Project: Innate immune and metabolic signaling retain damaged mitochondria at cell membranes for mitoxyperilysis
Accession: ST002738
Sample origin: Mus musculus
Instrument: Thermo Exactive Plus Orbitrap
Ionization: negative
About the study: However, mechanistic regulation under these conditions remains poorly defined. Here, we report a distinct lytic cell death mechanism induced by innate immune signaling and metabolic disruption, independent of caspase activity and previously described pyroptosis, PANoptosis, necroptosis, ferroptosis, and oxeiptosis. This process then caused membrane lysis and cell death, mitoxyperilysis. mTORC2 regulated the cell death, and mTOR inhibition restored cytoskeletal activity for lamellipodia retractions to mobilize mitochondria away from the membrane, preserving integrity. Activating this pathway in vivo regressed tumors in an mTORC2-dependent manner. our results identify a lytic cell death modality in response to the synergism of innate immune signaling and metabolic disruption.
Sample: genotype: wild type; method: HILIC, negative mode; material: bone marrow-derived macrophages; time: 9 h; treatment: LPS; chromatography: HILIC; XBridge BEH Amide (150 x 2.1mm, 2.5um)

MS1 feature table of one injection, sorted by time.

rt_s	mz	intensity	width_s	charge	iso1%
899	788.4349	2.1e5	16	-	-
899	686.5369	2.0e5	14	-	-
899	880.3664	1.6e5	16	-	-
899	820.4091	1.3e5	14	-	-
899	828.3969	1.2e5	14	-	-
899	586.5750	1.2e5	11	-	-
901	390.7091	9.6e5	18	-	-
901	748.4901	6.1e5	14	-	-
901	823.4047	5.6e5	16	-	-
901	568.5795	4.8e5	16	-	-
901	334.7477	2.2e5	14	-	-
901	719.5088	1.5e5	11	-	-
904	856.3798	3.5e5	16	-	-
904	573.6120	2.1e5	11	-	-
904	121.9440	1.9e5	14	-	-
904	752.4842	1.2e5	9	-	-
906	651.5244	8.8e5	16	-	-
906	735.4676	6.7e5	16	-	-
906	689.5317	6.2e5	14	-	-
906	658.5539	5.6e5	14	-	-
906	749.4886	5.5e5	14	-	-
906	826.4006	4.6e5	11	-	-
906	633.5688	4.0e5	14	-	-
906	629.5744	3.5e5	11	-	-
906	92.9514	2.5e5	11	-	-
906	92.9376	2.1e5	14	-	-
906	864.4079	1.9e5	11	-	-
906	863.4090	1.8e5	9	-	-
906	599.5959	1.5e5	9	-	-
906	547.3620	9.0e4	14	-	-
908	816.4729	1.0e6	16	-	-
908	660.5508	9.2e5	14	-	-
908	661.5492	9.0e5	16	-	-
908	760.5120	8.8e5	16	-	-
908	662.5478	6.8e5	14	-	-
908	630.5731	6.6e5	14	-	-
908	631.5717	6.2e5	14	-	-
908	690.5305	5.3e5	16	-	-
908	822.4641	5.1e5	14	-	-
908	142.8936	5.0e5	18	-	-
908	601.5928	4.9e5	14	-	-
908	746.4912	4.8e5	14	-	-
908	747.4896	4.7e5	14	-	-
908	835.4265	4.3e5	14	1	74
908	692.5269	4.3e5	14	-	-
908	687.5345	4.0e5	14	-	-
908	514.6539	4.0e5	11	-	-
908	876.4300	3.8e5	7	-	-
908	185.8866	3.5e5	16	-	-
908	806.4475	3.0e5	9	-	-
908	756.5179	2.6e5	14	-	-
908	745.4926	2.5e5	9	-	-
908	186.8869	1.9e5	25	-	-
908	824.4602	1.7e5	7	-	-
910	188.8805	1.1e6	13	-	-
910	640.5984	1.0e6	16	-	-
910	156.8777	1.0e6	18	-	-
910	672.5731	9.3e5	7	-	-
910	758.5152	7.3e5	9	1	47
910	646.5898	7.2e5	9	-	-
910	704.5493	7.0e5	16	-	-
910	206.9354	6.4e5	11	-	-
910	590.6268	6.2e5	9	-	-
910	182.8910	6.2e5	18	-	-
910	698.5582	6.1e5	16	1	55
910	164.9411	5.8e5	11	-	-
910	614.6153	5.3e5	9	-	-
910	256.0590	5.3e5	11	-	-
910	674.5718	4.7e5	7	-	-
910	814.4760	4.5e5	16	-	-
910	207.9341	3.1e5	11	-	-
910	183.8895	3.1e5	16	-	-
910	670.5763	3.1e5	9	-	-
910	706.5469	2.7e5	9	-	-
910	160.9153	2.7e5	13	-	-
910	209.9314	2.0e5	20	-	-
912	104.9538	8.1e5	9	-	-
912	292.0411	7.2e5	7	-	-
912	230.9800	4.5e5	18	-	-
912	148.9800	3.2e5	13	-	-
912	251.1034	3.0e5	11	-	-
912	136.8627	3.0e5	13	-	-
915	206.0024	1.1e6	11	-	-
915	146.9830	1.1e6	11	-	-
915	214.0154	9.8e5	27	-	-
915	134.8662	7.2e5	22	-	-
915	184.9599	5.2e5	7	-	-
915	189.9711	4.8e5	9	-	-
915	207.9994	3.1e5	11	-	-
915	260.0233	2.7e5	11	-	-
917	394.0530	7.0e5	16	-	-
917	676.9808	6.7e5	18	-	-
917	372.9371	6.5e5	18	-	-
917	594.9756	5.6e5	16	-	-
917	558.0600	5.5e5	14	-	-
917	670.9440	3.5e5	11	-	-
917	253.0305	2.7e5	7	-	-
917	374.9343	2.5e5	11	-	-
917	448.9863	2.0e5	14	-	-
917	536.9426	1.9e5	16	-	-
919	125.8991	9.2e5	20	-	-
919	217.0297	9.2e5	18	-	-
919	304.0340	7.8e5	9	-	-
919	454.9399	7.8e5	20	-	-
919	476.0555	7.4e5	13	-	-
919	136.8632	7.3e5	16	-	-
919	132.0124	5.5e5	25	-	-
919	335.0335	5.4e5	20	-	-
919	130.0873	4.7e5	23	-	-
919	312.0496	4.6e5	18	-	-
919	843.9803	4.6e5	7	-	-
919	113.0245	4.4e5	16	-	-
919	127.8973	4.3e5	18	-	-
919	722.0675	3.7e5	9	-	-
919	378.0219	3.1e5	20	-	-
919	231.1350	3.0e5	16	-	-
919	135.0299	2.9e5	23	-	-
919	398.9819	2.6e5	11	-	-
919	456.9370	2.4e5	16	-	-
919	843.4842	2.3e5	11	-	-
919	570.0157	2.1e5	9	-	-
919	758.9846	2.1e5	11	-	-
919	143.0348	1.9e5	11	-	-
919	114.9362	1.9e5	16	-	-
919	885.4839	9.5e4	14	-	-
919	618.9474	8.5e4	11	-	-
921	179.0561	1.1e6	18	-	-
921	71.0134	7.8e5	16	-	-
921	642.9921	5.2e5	54	-	-
921	127.9965	4.9e5	20	-	-
921	153.0169	4.7e5	14	-	-
921	121.0295	3.7e5	9	-	-
921	101.0243	3.5e5	18	-	-
921	856.5056	2.5e5	16	-	-
921	129.0193	2.3e5	18	-	-
921	161.0456	2.2e5	14	-	-
921	97.0267	1.8e5	18	-	-
921	624.0325	1.6e5	18	-	-
924	814.0014	6.5e5	14	1	76
924	234.9757	5.6e5	18	-	-
924	896.0055	5.3e5	16	2	61
924	417.0365	4.4e5	23	-	-
924	143.9913	4.3e5	16	-	-
924	85.0293	4.0e5	14	-	-
924	476.9892	3.9e5	14	-	-
924	785.0218	3.9e5	18	-	-
924	868.0281	3.9e5	14	-	-
924	201.1246	3.8e5	7	-	-
924	814.5031	2.8e5	11	-	-
924	724.9963	2.8e5	16	-	-
924	99.0063	2.3e5	14	-	-
924	236.9712	2.1e5	11	-	-
924	316.9790	1.7e5	9	-	-
924	456.0085	1.7e5	29	-	-
924	140.9923	9.9e4	18	-	-
924	129.0921	9.9e4	31	-	-
924	472.0035	9.6e4	47	-	-
924	706.0366	9.4e4	16	-	-
924	171.1028	6.9e4	20	-	-
924	67.6220	6.8e4	16	-	-
924	65.0821	5.3e4	16	-	-
926	826.0235	7.2e5	18	2	51
926	140.9985	3.3e5	11	-	-
926	581.0428	3.2e5	23	-	-
926	482.9799	3.2e5	14	-	-
926	115.0401	3.1e5	23	-	-
926	292.0106	2.9e5	25	-	-
926	401.0417	2.4e5	11	-	-
926	731.9974	2.1e5	9	-	-
926	565.0481	2.1e5	16	-	-
926	562.9886	2.0e5	9	-	-
926	395.9849	1.6e5	25	-	-
926	217.0328	8.9e4	16	-	-
926	663.0467	8.3e4	18	-	-
926	555.0422	7.6e4	22	-	-
926	149.0607	7.5e4	16	-	-
926	141.0502	6.6e4	38	-	-
928	529.9873	8.7e5	20	1	24
928	560.9879	7.8e5	23	-	-
928	477.9872	3.6e5	23	-	-
928	140.9728	2.8e5	22	-	-
928	838.5503	2.7e5	14	-	-
928	694.9984	2.0e5	16	-	-
928	483.0449	1.9e5	18	-	-
928	157.0119	1.9e5	23	-	-
928	65.0839	1.2e5	20	-	-
928	313.9817	9.7e4	14	-	-
928	85.5945	8.3e4	16	-	-
928	321.0178	8.0e4	18	-	-
930	838.0481	8.9e5	14	-	-
930	187.1088	8.2e5	9	-	-
930	867.0263	8.2e5	20	-	-
930	91.6326	6.2e5	23	-	-
930	879.5506	5.4e5	18	-	-
930	783.0290	4.9e5	23	-	-
930	269.1115	3.6e5	9	-	-
930	141.0340	3.3e5	54	-	-
930	141.0355	3.2e5	9	-	-
930	62.1864	2.6e5	54	-	-
930	124.0016	2.5e5	16	-	-
